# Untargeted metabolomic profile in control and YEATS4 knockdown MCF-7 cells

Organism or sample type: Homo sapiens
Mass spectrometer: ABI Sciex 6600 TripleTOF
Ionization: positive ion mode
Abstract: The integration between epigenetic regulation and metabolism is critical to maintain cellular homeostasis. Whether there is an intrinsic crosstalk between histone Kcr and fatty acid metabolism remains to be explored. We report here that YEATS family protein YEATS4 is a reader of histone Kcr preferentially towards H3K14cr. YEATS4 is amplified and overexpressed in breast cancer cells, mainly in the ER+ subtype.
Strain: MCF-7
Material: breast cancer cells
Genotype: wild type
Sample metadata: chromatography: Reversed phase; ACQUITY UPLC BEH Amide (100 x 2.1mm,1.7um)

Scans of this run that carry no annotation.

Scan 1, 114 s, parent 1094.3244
184.080 [9]
185.987 [9]
201.152 [9]
214.928 [9]
215.194 [9]
228.741 [9]
241.757 [9]
271.904 [9]
273.768 [9]
335.324 [9]
381.963 [9]
474.336 [9]
481.106 [18]
484.837 [9]
509.472 [18]
515.472 [9]
526.790 [9]
528.110 [9]
531.471 [18]
546.791 [18]
573.512 [100]
655.478 [26]
700.537 [18]
701.497 [9]
702.503 [9]
704.527 [9]
704.919 [9]
705.561 [9]
714.533 [64]
726.541 [18]
730.562 [26]
752.555 [18]
780.581 [18]
828.098 [18]
912.939 [18]
1094.335 [18]

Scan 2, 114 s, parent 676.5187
184.083 [100]
676.524 [32]

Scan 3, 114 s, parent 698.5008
184.080 [100]
639.430 [6]
676.524 [50]
698.501 [20]

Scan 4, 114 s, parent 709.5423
184.078 [100]
185.080 [47]
186.083 [28]
187.083 [10]
698.523 [7]

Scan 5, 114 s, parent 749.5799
86.098 [4]
184.080 [78]
185.082 [15]
709.576 [10]
731.565 [17]
749.582 [100]

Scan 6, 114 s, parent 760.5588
184.080 [100]
185.084 [6]

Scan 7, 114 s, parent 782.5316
184.080 [100]
262.060 [5]
760.615 [47]

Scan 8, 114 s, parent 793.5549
184.078 [57]
185.082 [10]
262.058 [6]
652.560 [21]
766.483 [6]
775.564 [11]
782.613 [100]

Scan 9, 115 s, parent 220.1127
71.892 [33]
74.029 [29]
76.024 [33]
78.977 [29]
81.073 [29]
87.052 [29]
88.900 [29]
92.060 [29]
94.067 [29]
105.048 [33]
130.076 [33]
136.952 [29]
142.066 [33]
145.081 [67]
146.028 [29]
147.073 [33]
152.055 [29]
153.076 [29]
154.857 [29]
155.901 [29]
156.083 [29]
157.089 [67]
158.095 [29]
158.976 [29]
160.048 [29]
163.137 [29]
165.911 [29]
166.058 [29]
167.050 [33]
167.863 [29]
169.169 [29]
172.872 [29]
174.116 [33]
177.132 [33]
185.078 [100]
203.054 [33]

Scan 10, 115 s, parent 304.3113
58.067 [52]
65.040 [4]
91.057 [100]
212.245 [57]
256.273 [4]
304.312 [48]

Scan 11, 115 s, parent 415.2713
60.083 [7]
70.067 [22]
86.098 [14]
91.056 [100]
134.086 [22]
141.108 [14]
144.070 [7]
169.101 [40]
185.122 [7]
212.241 [42]
229.166 [14]
247.176 [14]
260.313 [7]
263.806 [6]
265.323 [6]
274.797 [6]
276.867 [6]
278.781 [6]
280.094 [6]
282.198 [7]
282.326 [6]
285.295 [6]
285.801 [6]
288.162 [6]
291.236 [6]
291.735 [6]
292.814 [6]
296.161 [6]
298.898 [6]
300.187 [7]
303.814 [6]
304.309 [29]
304.807 [6]
326.982 [7]
334.026 [7]
397.270 [7]

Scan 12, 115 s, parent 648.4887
86.094 [5]
89.061 [5]
133.087 [5]
141.105 [5]
157.140 [5]
169.107 [5]
177.120 [5]
184.080 [100]
187.959 [5]
211.027 [5]
361.665 [5]
382.455 [4]
387.302 [4]
389.759 [4]
392.252 [4]
395.213 [4]
399.904 [4]
401.384 [4]
403.419 [4]
404.741 [4]
410.131 [4]
446.001 [4]
450.259 [5]
451.082 [4]
451.184 [4]
455.753 [4]
461.922 [4]
462.151 [4]
465.250 [4]
468.001 [4]
469.099 [4]
500.248 [5]
507.463 [14]
535.461 [5]
631.356 [5]
648.492 [19]

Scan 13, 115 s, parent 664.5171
184.082 [100]
523.489 [7]
552.353 [5]
608.424 [4]
664.519 [40]

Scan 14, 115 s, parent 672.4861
149.010 [9]
168.050 [9]
177.120 [9]
179.833 [9]
184.078 [100]
217.163 [9]
423.950 [9]
460.012 [7]
461.218 [7]
463.173 [7]
467.420 [7]
473.318 [7]
473.985 [7]
474.095 [7]
481.282 [7]
481.452 [7]
481.557 [7]
482.853 [7]
483.384 [7]
483.835 [7]
487.900 [7]
489.422 [9]
493.148 [7]
500.267 [7]
501.276 [9]
504.049 [7]
522.480 [17]
523.512 [9]
552.320 [9]
590.133 [9]
608.414 [9]
613.427 [17]
637.530 [9]
664.515 [50]
666.081 [9]
672.480 [35]

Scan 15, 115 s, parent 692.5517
184.082 [100]
692.556 [49]

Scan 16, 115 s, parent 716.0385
184.082 [61]
495.463 [4]
517.449 [5]
574.516 [5]
575.523 [100]
641.450 [15]
657.408 [5]
700.515 [34]

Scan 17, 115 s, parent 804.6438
184.082 [100]
339.307 [5]
532.843 [5]
575.527 [43]
621.500 [5]
657.412 [8]
716.560 [16]
745.505 [8]
786.612 [8]

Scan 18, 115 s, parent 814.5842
44.050 [10]
52.063 [10]
72.915 [10]
86.095 [19]
142.885 [10]
184.080 [82]
218.962 [10]
308.911 [10]
332.950 [10]
361.288 [10]
366.688 [10]
460.428 [10]
474.664 [10]
498.951 [10]
575.125 [8]
577.170 [8]
577.464 [8]
577.744 [8]
591.157 [10]
617.324 [10]
634.422 [10]
673.508 [19]
725.242 [10]
729.544 [10]
734.582 [10]
745.501 [10]
755.496 [10]
756.562 [10]
768.488 [19]
778.576 [19]
780.570 [10]
783.140 [10]
786.601 [10]
796.608 [19]
804.573 [100]
806.719 [10]

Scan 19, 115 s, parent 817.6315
73.060 [25]
79.891 [25]
100.924 [25]
115.850 [25]
184.083 [50]
216.253 [50]
292.367 [25]
308.906 [25]
362.288 [25]
380.183 [25]
402.063 [25]
447.290 [25]
503.138 [50]
503.595 [25]
523.657 [25]
553.000 [25]
577.568 [25]
584.238 [21]
585.111 [21]
588.921 [21]
589.085 [25]
591.793 [21]
592.169 [21]
639.167 [25]
676.444 [25]
704.576 [25]
705.538 [25]
716.511 [25]
719.180 [25]
732.478 [25]
755.500 [25]
762.516 [25]
783.620 [25]
799.598 [75]
805.674 [25]
814.674 [100]

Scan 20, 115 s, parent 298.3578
61.010 [4]
74.099 [4]
97.031 [4]
136.067 [100]
298.361 [57]

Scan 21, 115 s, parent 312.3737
43.054 [2]
57.072 [5]
57.898 [2]
58.073 [2]
59.048 [2]
60.084 [7]
60.972 [2]
62.973 [2]
71.084 [2]
81.073 [2]
119.041 [2]
136.067 [11]
142.162 [2]
152.038 [2]
194.083 [2]
205.083 [2]
209.096 [2]
215.823 [2]
216.029 [2]
216.263 [2]
217.842 [2]
218.091 [2]
220.065 [2]
220.771 [2]
221.923 [2]
225.997 [2]
226.927 [2]
227.906 [2]
232.103 [7]
248.197 [5]
249.126 [2]
278.115 [2]
280.195 [2]
295.059 [2]
298.354 [19]
312.374 [100]

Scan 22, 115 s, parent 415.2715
70.066 [16]
86.104 [5]
134.091 [16]
141.103 [21]
169.103 [100]
229.149 [5]
240.049 [5]
247.182 [27]
280.089 [5]
282.203 [5]
283.167 [5]
284.242 [5]
285.743 [5]
286.124 [5]
287.788 [5]
288.776 [5]
291.207 [5]
293.139 [5]
294.051 [5]
294.808 [5]
296.355 [5]
296.681 [5]
300.202 [11]
301.130 [5]
302.063 [5]
305.959 [5]
309.121 [5]
310.154 [5]
310.343 [5]
311.661 [5]
312.371 [40]
313.375 [5]
317.849 [5]
342.124 [5]
386.779 [5]
397.275 [5]

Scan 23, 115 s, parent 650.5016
184.079 [100]
650.504 [29]

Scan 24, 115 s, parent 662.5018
184.078 [45]
521.481 [100]
650.497 [9]
662.498 [9]

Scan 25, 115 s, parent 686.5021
184.079 [91]
678.536 [100]

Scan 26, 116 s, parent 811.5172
184.079 [100]
185.088 [6]
186.081 [6]
360.266 [6]
548.488 [6]
549.502 [56]
677.972 [6]
690.530 [66]
726.544 [27]
793.624 [6]

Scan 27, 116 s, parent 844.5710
61.897 [13]
103.104 [13]
111.046 [13]
184.078 [52]
361.045 [13]
380.246 [13]
472.080 [13]
480.253 [11]
481.917 [11]
484.243 [11]
495.309 [11]
497.702 [11]
580.716 [13]
592.052 [11]
592.555 [11]
596.709 [11]
596.987 [13]
599.981 [11]
602.842 [11]
603.491 [11]
604.544 [11]
608.972 [11]
624.211 [13]
667.460 [13]
673.949 [13]
703.576 [13]
721.669 [13]
726.514 [39]
728.542 [13]
734.422 [13]
742.514 [13]
746.572 [13]
785.477 [13]
811.632 [100]
826.627 [13]
844.582 [64]

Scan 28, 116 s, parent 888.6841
44.943 [17]
63.064 [17]
117.099 [17]
131.866 [17]
142.897 [17]
184.079 [34]
390.714 [17]
412.776 [17]
435.817 [17]
436.175 [17]
513.954 [17]
544.146 [17]
550.346 [17]
565.647 [17]
569.775 [17]
597.509 [15]
600.277 [15]
606.785 [15]
607.090 [15]
611.301 [15]
612.045 [15]
615.579 [15]
619.032 [15]
619.368 [15]
623.737 [15]
623.895 [15]
626.221 [15]
648.044 [17]
656.428 [17]
746.583 [17]
783.690 [17]
785.489 [17]
833.611 [17]
844.587 [85]
870.542 [17]
888.673 [100]

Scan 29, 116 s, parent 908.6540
184.079 [34]
349.386 [11]
354.035 [11]
604.928 [11]
625.813 [10]
626.548 [10]
627.347 [10]
627.759 [10]
629.129 [10]
630.770 [10]
631.444 [10]
632.278 [10]
634.315 [10]
634.772 [10]
634.963 [10]
636.866 [10]
640.560 [10]
643.262 [10]
644.150 [10]
663.903 [10]
668.364 [10]
669.345 [10]
673.016 [10]
674.442 [10]
691.487 [11]
726.510 [11]
727.526 [11]
761.999 [11]
791.222 [11]
836.291 [11]
853.534 [11]
870.596 [11]
888.682 [34]
897.413 [11]
898.462 [11]
908.655 [100]

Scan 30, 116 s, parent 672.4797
140.928 [11]
142.127 [22]
147.069 [11]
161.109 [11]
184.079 [100]
197.843 [11]
205.228 [11]
207.200 [11]
212.075 [11]
223.840 [11]
234.266 [11]
235.005 [11]
235.168 [11]
244.995 [11]
249.785 [11]
277.035 [11]
299.289 [11]
299.880 [11]
304.925 [11]
307.835 [11]
309.279 [11]
329.316 [11]
340.410 [11]
341.116 [11]
343.894 [11]
346.141 [11]
354.215 [11]
364.426 [11]
417.337 [11]
421.234 [11]
421.338 [11]
427.278 [11]
452.381 [11]
495.178 [11]
504.731 [11]
613.426 [33]

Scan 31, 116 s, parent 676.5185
184.079 [100]
676.520 [37]

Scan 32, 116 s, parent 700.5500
86.099 [12]
146.983 [21]
184.083 [100]
495.459 [12]
517.448 [29]
641.446 [77]
676.527 [86]

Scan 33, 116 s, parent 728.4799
86.100 [8]
146.983 [7]
184.078 [100]
545.468 [9]
587.523 [8]
641.439 [7]
669.469 [34]
700.515 [32]

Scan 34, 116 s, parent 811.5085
184.079 [100]
185.086 [13]
262.060 [12]
263.059 [5]
669.473 [7]
670.597 [7]
726.533 [68]
728.546 [56]
731.576 [7]
793.588 [7]

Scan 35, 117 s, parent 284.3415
57.072 [50]
60.083 [100]
71.087 [25]
85.106 [50]
89.065 [25]
97.099 [25]
101.021 [25]
104.851 [25]
114.967 [25]
136.069 [50]
180.069 [25]
189.059 [21]
189.775 [21]
191.111 [25]
193.020 [21]
195.906 [21]
197.084 [21]
199.163 [21]
200.930 [21]
202.912 [21]
206.063 [25]
209.877 [21]
210.056 [25]
211.084 [25]
211.926 [21]
212.170 [25]
213.127 [21]
214.205 [21]
219.095 [21]
221.065 [25]
223.067 [21]
223.263 [25]
223.975 [21]
232.780 [25]
234.010 [21]
250.105 [50]

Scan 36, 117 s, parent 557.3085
55.045 [13]
69.070 [26]
75.046 [13]
93.074 [13]
97.066 [26]
103.043 [13]
107.089 [13]
117.074 [13]
121.105 [13]
125.014 [13]
129.060 [13]
144.964 [13]
145.106 [26]
155.023 [26]
163.113 [13]
171.123 [26]
173.022 [13]
187.160 [13]
197.138 [13]
213.174 [26]
225.163 [13]
227.181 [13]
229.056 [13]
251.153 [13]
283.255 [26]
284.339 [75]
293.242 [13]
311.257 [26]
363.083 [13]
364.171 [13]
370.084 [13]
385.291 [100]
393.740 [13]
428.706 [13]
521.286 [13]
523.306 [13]

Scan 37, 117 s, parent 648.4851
133.090 [6]
155.068 [6]
184.078 [100]
385.299 [6]
631.370 [9]
648.481 [25]

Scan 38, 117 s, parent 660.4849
70.985 [5]
110.983 [5]
167.835 [5]
184.080 [43]
196.030 [5]
216.236 [5]
233.911 [5]
237.231 [5]
252.214 [5]
311.267 [10]
312.175 [5]
373.089 [5]
429.911 [5]
463.300 [4]
464.408 [4]
465.753 [4]
465.893 [4]
466.460 [4]
468.274 [4]
470.229 [4]
470.347 [4]
470.796 [4]
472.541 [4]
472.933 [4]
473.052 [4]
474.823 [4]
475.126 [4]
494.909 [5]
501.342 [5]
507.399 [5]
519.468 [100]
557.375 [10]
600.670 [5]
648.477 [10]
650.691 [5]
660.478 [21]

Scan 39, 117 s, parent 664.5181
184.080 [100]
523.479 [5]
664.511 [29]

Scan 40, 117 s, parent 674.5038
125.005 [5]
184.080 [100]
533.482 [5]
664.526 [14]
674.500 [35]
